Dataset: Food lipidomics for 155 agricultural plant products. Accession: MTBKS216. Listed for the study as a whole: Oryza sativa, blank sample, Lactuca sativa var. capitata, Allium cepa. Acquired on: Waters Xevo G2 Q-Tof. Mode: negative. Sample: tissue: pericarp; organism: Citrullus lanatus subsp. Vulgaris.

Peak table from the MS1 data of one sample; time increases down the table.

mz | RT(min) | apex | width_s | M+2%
141.871 | 13.55 | 2.8e2 | 3 | -
278.741 | 13.55 | 2.4e2 | 2 | -
230.763 | 13.55 | 2.2e2 | 4 | -
216.879 | 13.55 | 1.7e2 | 2 | -
125.874 | 13.56 | 2.2e2 | 2 | -
170.885 | 13.56 | 2.0e2 | 3 | -
278.735 | 13.56 | 1.9e2 | 6 | -
160.839 | 13.57 | 3.2e2 | 2 | -
214.886 | 13.57 | 3.7e2 | 2 | -
168.885 | 13.58 | 5.0e2 | 4 | -
197.811 | 13.58 | 4.1e2 | 3 | -
234.765 | 13.59 | 3.8e2 | 2 | -
148.052 | 13.59 | 1.8e2 | 3 | -
255.822 | 13.60 | 3.3e2 | 2 | -
206.971 | 13.60 | 2.7e2 | 4 | -
322.715 | 13.60 | 4.0e2 | 2 | -
210.950 | 13.60 | 3.8e2 | 7 | -
134.036 | 13.60 | 2.6e2 | 4 | -
256.951 | 13.60 | 1.8e2 | 2 | -
136.861 | 13.61 | 2.9e2 | 4 | -
137.010 | 13.61 | 2.5e2 | 1 | -
243.899 | 13.61 | 4.8e2 | 3 | -
162.986 | 13.62 | 2.0e2 | 3 | -
146.940 | 13.62 | 1.8e2 | 2 | -
109.040 | 13.63 | 6.4e2 | 4 | -
197.809 | 13.63 | 4.9e2 | 2 | -
144.881 | 13.63 | 3.8e2 | 3 | -
278.742 | 13.63 | 1.7e2 | 2 | -
320.719 | 13.64 | 3.5e2 | 6 | -
116.026 | 13.64 | 2.1e2 | 1 | -
234.759 | 13.64 | 1.8e2 | 2 | -
195.907 | 13.64 | 2.6e2 | 2 | -
142.885 | 13.64 | 1.7e2 | 3 | -
162.837 | 13.65 | 3.7e2 | 4 | -
146.967 | 13.65 | 2.1e2 | 2 | -
146.935 | 13.65 | 2.1e2 | 2 | -
125.873 | 13.65 | 1.9e2 | 2 | -
136.864 | 13.65 | 5.4e2 | 2 | -
255.826 | 13.65 | 3.0e2 | 3 | -
322.711 | 13.65 | 2.3e2 | 2 | -
206.978 | 13.65 | 1.9e2 | 2 | -
141.867 | 13.66 | 3.6e2 | 5 | -
136.055 | 13.66 | 2.3e2 | 2 | -
132.869 | 13.67 | 6.3e2 | 5 | -
148.055 | 13.67 | 2.0e2 | 4 | -
137.006 | 13.67 | 1.8e2 | 6 | -
195.910 | 13.67 | 1.9e2 | 2 | -
166.908 | 13.67 | 1.7e2 | 3 | -
195.811 | 13.68 | 4.0e2 | 3 | -
214.881 | 13.68 | 3.5e2 | 7 | -
324.719 | 13.69 | 1.7e2 | 2 | -
243.898 | 13.69 | 2.3e2 | 4 | -
216.879 | 13.70 | 2.0e2 | 3 | -
189.860 | 13.70 | 5.6e2 | 2 | -
206.973 | 13.70 | 2.5e2 | 3 | -
322.714 | 13.70 | 2.5e2 | 3 | -
221.846 | 13.71 | 2.8e2 | 3 | -
123.056 | 13.71 | 2.2e2 | 2 | -
303.943 | 13.71 | 2.0e2 | 2 | -
160.843 | 13.72 | 3.7e2 | 4 | -
214.879 | 13.72 | 3.5e2 | 2 | -
174.953 | 13.72 | 3.4e2 | 3 | -
278.741 | 13.72 | 2.4e2 | 3 | -
166.907 | 13.72 | 2.2e2 | 2 | -
132.866 | 13.73 | 4.8e2 | 4 | -
197.805 | 13.73 | 3.5e2 | 2 | -
119.026 | 13.73 | 3.5e2 | 2 | -
160.050 | 13.73 | 2.8e2 | 2 | -
142.884 | 13.73 | 1.8e2 | 3 | -
178.977 | 13.74 | 4.2e2 | 4 | -
195.810 | 13.74 | 3.9e2 | 3 | -
136.052 | 13.74 | 1.9e2 | 4 | -
146.966 | 13.74 | 1.7e2 | 2 | -
132.874 | 13.74 | 3.9e2 | 2 | -
144.881 | 13.74 | 3.5e2 | 2 | -
219.845 | 13.75 | 4.3e2 | 6 | -
221.841 | 13.75 | 3.8e2 | 4 | -
210.947 | 13.75 | 4.4e2 | 2 | -
341.049 | 13.76 | 3.5e2 | 3 | -
125.872 | 13.76 | 2.8e2 | 2 | -
261.887 | 13.76 | 2.8e2 | 2 | -
255.819 | 13.76 | 2.6e2 | 2 | -
322.715 | 13.76 | 3.2e2 | 2 | -
195.905 | 13.76 | 2.6e2 | 2 | -
214.884 | 13.77 | 4.4e2 | 3 | -
232.763 | 13.77 | 3.2e2 | 5 | -
132.868 | 13.78 | 5.7e2 | 9 | -
210.949 | 13.78 | 3.7e2 | 3 | -
121.040 | 13.78 | 2.0e2 | 2 | -
141.020 | 13.78 | 1.7e2 | 2 | -
141.872 | 13.79 | 5.0e2 | 2 | -
182.921 | 13.79 | 4.2e2 | 5 | -
206.978 | 13.79 | 2.1e2 | 1 | -
144.880 | 13.80 | 4.5e2 | 1 | -
143.865 | 13.80 | 3.3e2 | 2 | -
252.996 | 13.81 | 2.5e2 | 1 | -
142.880 | 13.81 | 1.9e2 | 3 | -
130.037 | 13.81 | 1.9e2 | 1 | -
182.837 | 13.81 | 1.7e2 | 3 | -
320.711 | 13.82 | 3.4e2 | 2 | -
234.764 | 13.82 | 1.9e2 | 2 | -
168.891 | 13.82 | 4.9e2 | 3 | -
210.951 | 13.82 | 3.9e2 | 1 | -
243.902 | 13.82 | 2.6e2 | 2 | -
146.941 | 13.82 | 2.2e2 | 3 | -
195.906 | 13.83 | 3.5e2 | 2 | -
205.915 | 13.83 | 2.3e2 | 2 | -
170.883 | 13.84 | 2.8e2 | 2 | -
216.881 | 13.84 | 2.1e2 | 2 | -
159.886 | 13.84 | 1.9e2 | 1 | -
143.865 | 13.84 | 1.9e2 | 2 | -
299.004 | 13.84 | 2.0e2 | 1 | -
137.008 | 13.84 | 2.2e2 | 5 | -
219.845 | 13.86 | 5.4e2 | 7 | -
206.970 | 13.86 | 2.0e2 | 2 | -
166.907 | 13.86 | 1.8e2 | 2 | -
162.839 | 13.86 | 4.1e2 | 4 | -
189.860 | 13.86 | 4.5e2 | 3 | -
106.039 | 13.86 | 1.7e2 | 11 | -
214.880 | 13.87 | 4.1e2 | 2 | -
168.885 | 13.87 | 4.7e2 | 2 | -
174.954 | 13.87 | 1.6e2 | 3 | -
184.917 | 13.88 | 1.7e2 | 1 | -
197.808 | 13.88 | 4.0e2 | 4 | -
195.903 | 13.88 | 2.5e2 | 2 | -
189.858 | 13.89 | 5.0e2 | 6 | -
232.770 | 13.89 | 2.3e2 | 3 | -
210.949 | 13.89 | 3.2e2 | 4 | -
324.716 | 13.89 | 2.7e2 | 2 | -
255.819 | 13.89 | 2.2e2 | 3 | -
162.836 | 13.90 | 2.7e2 | 2 | -
182.922 | 13.90 | 5.5e2 | 4 | -
299.002 | 13.90 | 2.4e2 | 2 | -
107.025 | 13.91 | 2.2e2 | 9 | -
216.879 | 13.91 | 2.0e2 | 1 | -
122.893 | 13.91 | 1.8e2 | 3 | -
136.864 | 13.92 | 3.0e2 | 3 | -
180.842 | 13.92 | 6.2e2 | 2 | -
214.880 | 13.92 | 4.8e2 | 2 | -
199.802 | 13.92 | 2.9e2 | 4 | -
320.719 | 13.92 | 2.6e2 | 3 | -
160.842 | 13.93 | 3.1e2 | 4 | -
232.764 | 13.93 | 1.8e2 | 1 | -
182.919 | 13.93 | 4.1e2 | 4 | -
187.863 | 13.94 | 5.2e2 | 3 | -
137.010 | 13.94 | 2.8e2 | 2 | -
162.841 | 13.95 | 2.9e2 | 4 | -
166.901 | 13.95 | 2.7e2 | 2 | -
136.051 | 13.96 | 2.1e2 | 2 | -
195.905 | 13.96 | 2.4e2 | 4 | -
206.973 | 13.96 | 2.4e2 | 5 | -
123.057 | 13.97 | 2.2e2 | 3 | -
243.898 | 13.97 | 4.8e2 | 1 | -
141.869 | 13.97 | 3.4e2 | 3 | -
221.844 | 13.97 | 4.2e2 | 3 | -
134.036 | 13.98 | 2.6e2 | 2 | -
134.863 | 13.99 | 5.7e2 | 4 | -
162.836 | 13.99 | 4.4e2 | 2 | -
122.895 | 13.99 | 3.8e2 | 2 | -
322.716 | 13.99 | 3.7e2 | 2 | -
121.039 | 13.99 | 2.2e2 | 2 | -
136.862 | 13.99 | 2.0e2 | 3 | -
214.878 | 14.00 | 3.7e2 | 4 | -
130.041 | 14.00 | 3.0e2 | 1 | -
199.809 | 14.00 | 2.4e2 | 2 | -
243.907 | 14.00 | 1.9e2 | 2 | -
180.840 | 14.01 | 5.0e2 | 5 | -
195.911 | 14.02 | 2.2e2 | 2 | -
221.851 | 14.02 | 3.5e2 | 2 | -
106.039 | 14.03 | 1.9e2 | 1 | -
197.808 | 14.04 | 6.3e2 | 4 | -
187.858 | 14.04 | 5.6e2 | 3 | -
137.011 | 14.04 | 1.8e2 | 2 | -
180.922 | 14.05 | 5.6e2 | 5 | -
180.838 | 14.05 | 4.3e2 | 2 | -
162.838 | 14.05 | 3.4e2 | 7 | -
102.946 | 14.05 | 3.0e2 | 2 | -
320.712 | 14.05 | 2.8e2 | 3 | -
178.978 | 14.05 | 2.6e2 | 3 | -
216.877 | 14.05 | 2.6e2 | 1 | -
160.844 | 14.06 | 4.3e2 | 2 | -
221.846 | 14.06 | 3.8e2 | 3 | -
168.890 | 14.06 | 3.7e2 | 4 | -
214.885 | 14.06 | 2.7e2 | 1 | -
170.884 | 14.06 | 2.6e2 | 2 | -
143.864 | 14.06 | 2.9e2 | 2 | -
137.008 | 14.06 | 2.2e2 | 3 | -
189.859 | 14.07 | 5.7e2 | 4 | -
121.042 | 14.07 | 2.0e2 | 6 | -
195.809 | 14.08 | 6.3e2 | 2 | -
146.960 | 14.08 | 1.9e2 | 3 | -
180.841 | 14.09 | 6.0e2 | 4 | -
182.916 | 14.09 | 4.0e2 | 2 | -
170.890 | 14.09 | 1.8e2 | 2 | -
210.951 | 14.09 | 3.3e2 | 2 | -
195.905 | 14.09 | 2.8e2 | 3 | -
141.865 | 14.10 | 2.1e2 | 2 | -
276.746 | 14.10 | 2.6e2 | 2 | -
144.877 | 14.10 | 2.3e2 | 3 | -
197.807 | 14.11 | 6.3e2 | 2 | -
134.863 | 14.11 | 4.1e2 | 2 | -
143.862 | 14.11 | 2.4e2 | 2 | -
124.052 | 14.11 | 2.0e2 | 2 | -
123.057 | 14.11 | 2.9e2 | 2 | -
278.738 | 14.11 | 3.5e2 | 2 | -
274.742 | 14.11 | 1.8e2 | 2 | -
221.843 | 14.12 | 4.2e2 | 3 | -
170.882 | 14.12 | 3.9e2 | 2 | -
256.958 | 14.12 | 2.8e2 | 3 | -
320.713 | 14.12 | 1.7e2 | 2 | -
210.948 | 14.13 | 3.4e2 | 5 | -
197.810 | 14.14 | 6.0e2 | 5 | -
134.867 | 14.14 | 4.1e2 | 3 | -
182.922 | 14.14 | 4.1e2 | 10 | -
137.011 | 14.14 | 2.2e2 | 2 | -
106.041 | 14.14 | 1.7e2 | 2 | -
189.860 | 14.14 | 3.5e2 | 3 | -
121.036 | 14.14 | 2.4e2 | 1 | -
122.036 | 14.15 | 2.2e2 | 4 | -
144.881 | 14.15 | 2.7e2 | 4 | -
263.893 | 14.15 | 2.0e2 | 3 | -
219.848 | 14.16 | 5.0e2 | 1 | -
160.842 | 14.16 | 3.0e2 | 4 | -
255.827 | 14.16 | 1.8e2 | 3 | -
216.878 | 14.16 | 2.8e2 | 2 | -
164.838 | 14.17 | 2.6e2 | 1 | -
125.873 | 14.17 | 2.5e2 | 1 | -
219.845 | 14.18 | 5.2e2 | 2 | -
214.879 | 14.18 | 4.2e2 | 5 | -
134.034 | 14.18 | 2.3e2 | 2 | -
137.007 | 14.18 | 2.0e2 | 2 | -
141.869 | 14.19 | 4.5e2 | 2 | -
168.885 | 14.19 | 3.7e2 | 3 | -
134.862 | 14.20 | 6.1e2 | 2 | -
142.883 | 14.20 | 2.1e2 | 2 | -
180.839 | 14.20 | 4.3e2 | 2 | -
123.056 | 14.20 | 2.2e2 | 4 | -
221.843 | 14.21 | 3.6e2 | 4 | -
255.822 | 14.21 | 3.1e2 | 2 | -
195.813 | 14.21 | 5.8e2 | 5 | -
214.886 | 14.22 | 2.6e2 | 3 | -
162.842 | 14.22 | 2.5e2 | 3 | -
116.025 | 14.22 | 1.8e2 | 2 | -
160.844 | 14.23 | 5.2e2 | 2 | -
322.718 | 14.23 | 2.2e2 | 2 | -
241.896 | 14.23 | 2.4e2 | 3 | -
261.890 | 14.23 | 1.9e2 | 2 | -
303.945 | 14.24 | 3.0e2 | 2 | -
180.840 | 14.24 | 4.7e2 | 5 | -
243.901 | 14.24 | 2.8e2 | 4 | -
137.008 | 14.24 | 2.2e2 | 3 | -
255.826 | 14.25 | 2.4e2 | 2 | -
205.848 | 14.25 | 1.9e2 | 1 | -
206.976 | 14.26 | 3.2e2 | 3 | -
164.835 | 14.26 | 2.0e2 | 2 | -
136.053 | 14.26 | 1.8e2 | 4 | -
134.868 | 14.26 | 5.3e2 | 2 | -
106.039 | 14.26 | 3.5e2 | 1 | -
162.838 | 14.27 | 3.9e2 | 4 | -
144.884 | 14.27 | 2.5e2 | 2 | -
324.711 | 14.27 | 2.1e2 | 3 | -
107.024 | 14.27 | 1.8e2 | 4 | -
195.806 | 14.27 | 3.8e2 | 2 | -
195.811 | 14.28 | 4.5e2 | 4 | -
187.863 | 14.28 | 5.6e2 | 8 | -
121.041 | 14.28 | 2.9e2 | 4 | -
137.008 | 14.29 | 2.1e2 | 2 | -
164.835 | 14.29 | 1.8e2 | 1 | -
221.846 | 14.30 | 2.6e2 | 2 | -
256.953 | 14.30 | 2.1e2 | 2 | -
276.734 | 14.30 | 4.7e2 | 2 | -
107.027 | 14.30 | 2.6e2 | 3 | -
223.841 | 14.30 | 1.7e2 | 2 | -
320.722 | 14.31 | 2.6e2 | 2 | -
130.039 | 14.31 | 2.6e2 | 1 | -
160.841 | 14.31 | 4.5e2 | 6 | -
180.843 | 14.31 | 4.1e2 | 3 | -
142.881 | 14.31 | 3.7e2 | 1 | -
210.948 | 14.32 | 4.4e2 | 2 | -
148.052 | 14.32 | 2.9e2 | 4 | -
195.912 | 14.32 | 2.3e2 | 2 | -
146.935 | 14.33 | 2.3e2 | 3 | -
322.716 | 14.34 | 2.6e2 | 5 | -
278.740 | 14.34 | 2.0e2 | 4 | -
243.899 | 14.34 | 2.7e2 | 3 | -
214.884 | 14.34 | 3.7e2 | 3 | -
320.714 | 14.34 | 3.2e2 | 2 | -
182.923 | 14.34 | 2.9e2 | 3 | -
180.923 | 14.35 | 5.9e2 | 2 | -
341.050 | 14.35 | 3.9e2 | 2 | -
141.866 | 14.35 | 3.4e2 | 4 | -
206.977 | 14.35 | 2.0e2 | 3 | -
187.865 | 14.35 | 5.6e2 | 2 | -
176.845 | 14.36 | 5.8e2 | 3 | -
143.865 | 14.37 | 3.9e2 | 2 | -
195.809 | 14.38 | 4.8e2 | 3 | -
178.974 | 14.38 | 2.4e2 | 2 | -
160.840 | 14.38 | 3.1e2 | 2 | -
162.839 | 14.38 | 3.0e2 | 5 | -
180.832 | 14.39 | 3.1e2 | 2 | -
121.039 | 14.39 | 1.9e2 | 5 | -
168.884 | 14.39 | 3.2e2 | 2 | -
210.950 | 14.39 | 4.2e2 | 5 | -
141.864 | 14.40 | 4.3e2 | 3 | -
214.881 | 14.41 | 2.9e2 | 3 | -
191.856 | 14.41 | 1.7e2 | 2 | -
136.863 | 14.41 | 2.3e2 | 5 | -
309.079 | 14.41 | 2.0e2 | 3 | -
189.857 | 14.42 | 5.3e2 | 3 | -
216.875 | 14.42 | 1.8e2 | 2 | -
102.952 | 14.42 | 1.7e2 | 3 | -
197.808 | 14.44 | 6.0e2 | 5 | -
261.895 | 14.44 | 1.7e2 | 3 | -
123.057 | 14.44 | 3.6e2 | 2 | -
107.024 | 14.44 | 3.2e2 | 2 | -
143.868 | 14.44 | 3.2e2 | 4 | -
144.882 | 14.45 | 4.1e2 | 1 | -
199.809 | 14.45 | 4.3e2 | 2 | -
207.919 | 14.46 | 3.6e2 | 1 | -
174.954 | 14.48 | 1.9e2 | 2 | -
